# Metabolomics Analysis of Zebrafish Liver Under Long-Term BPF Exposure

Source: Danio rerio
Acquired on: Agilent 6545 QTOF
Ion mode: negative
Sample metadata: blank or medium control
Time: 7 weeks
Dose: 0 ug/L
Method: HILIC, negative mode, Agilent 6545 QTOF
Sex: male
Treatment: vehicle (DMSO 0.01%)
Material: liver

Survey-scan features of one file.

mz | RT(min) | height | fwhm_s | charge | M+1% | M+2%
281.2 | 0.99 | 5.1e4 | 7 | 1 | 13 | -
249.0 | 0.99 | 4.2e4 | 28 | 1 | 1 | 1
301.2 | 0.99 | 3.2e4 | 6 | 1 | 15 | 29
883.5 | 0.99 | 1.6e4 | 6 | 1 | 39 | -
881.5 | 0.99 | 6.5e3 | 6 | 1 | 42 | -
806.5 | 0.99 | 5.2e3 | 6 | 1 | 42 | 26
277.2 | 0.99 | 3.5e3 | 7 | 1 | 16 | -
857.5 | 0.99 | 1.6e3 | 6 | 1 | 45 | -
855.5 | 0.99 | 1.2e3 | 7 | 1 | 60 | -
454.2 | 0.99 | 9.0e2 | 5 | - | - | -
275.2 | 0.99 | 9.0e2 | 7 | - | - | -
271.2 | 0.99 | 8.8e2 | 6 | - | - | -
305.2 | 0.99 | 8.8e2 | 7 | - | - | -
267.2 | 0.99 | 8.1e2 | 7 | - | - | -
424.2 | 0.99 | 7.3e2 | 7 | - | - | -
861.5 | 0.99 | 7.1e2 | 7 | 1 | 74 | -
357.3 | 0.99 | 7.0e2 | 6 | - | - | -
330.2 | 0.99 | 6.2e2 | 8 | - | - | -
278.2 | 0.99 | 5.4e2 | 5 | - | - | -
820.5 | 0.99 | 5.3e2 | 5 | - | - | -
895.5 | 0.99 | 4.3e2 | 4 | - | - | -
429.4 | 1.01 | 1.6e4 | 6 | 1 | 26 | 4
253.2 | 1.01 | 4.5e3 | 7 | 1 | 18 | -
621.4 | 1.01 | 1.7e3 | 7 | 1 | 35 | -
241.2 | 1.01 | 9.4e2 | 8 | - | - | -
697.3 | 1.01 | 7.5e2 | 5 | - | - | -
378.2 | 1.01 | 7.2e2 | 8 | - | - | -
231.0 | 1.01 | 6.4e2 | 8 | - | - | -
259.1 | 1.01 | 5.5e2 | 10 | - | - | -
297.2 | 1.01 | 5.2e2 | 7 | - | - | -
343.2 | 1.01 | 5.2e2 | 4 | - | - | -
92.0 | 1.01 | 5.1e2 | 35 | - | - | -
350.2 | 1.01 | 5.1e2 | 4 | - | - | -
374.2 | 1.01 | 4.9e2 | 6 | - | - | -
555.3 | 1.01 | 4.4e2 | 5 | - | - | -
661.5 | 1.01 | 4.3e2 | 4 | - | - | -
316.1 | 1.01 | 4.2e2 | 6 | - | - | -
293.2 | 1.02 | 2.8e4 | 6 | 1 | 13 | 2
513.3 | 1.02 | 5.8e3 | 8 | 1 | 28 | -
309.2 | 1.02 | 4.8e3 | 6 | 1 | 19 | 9
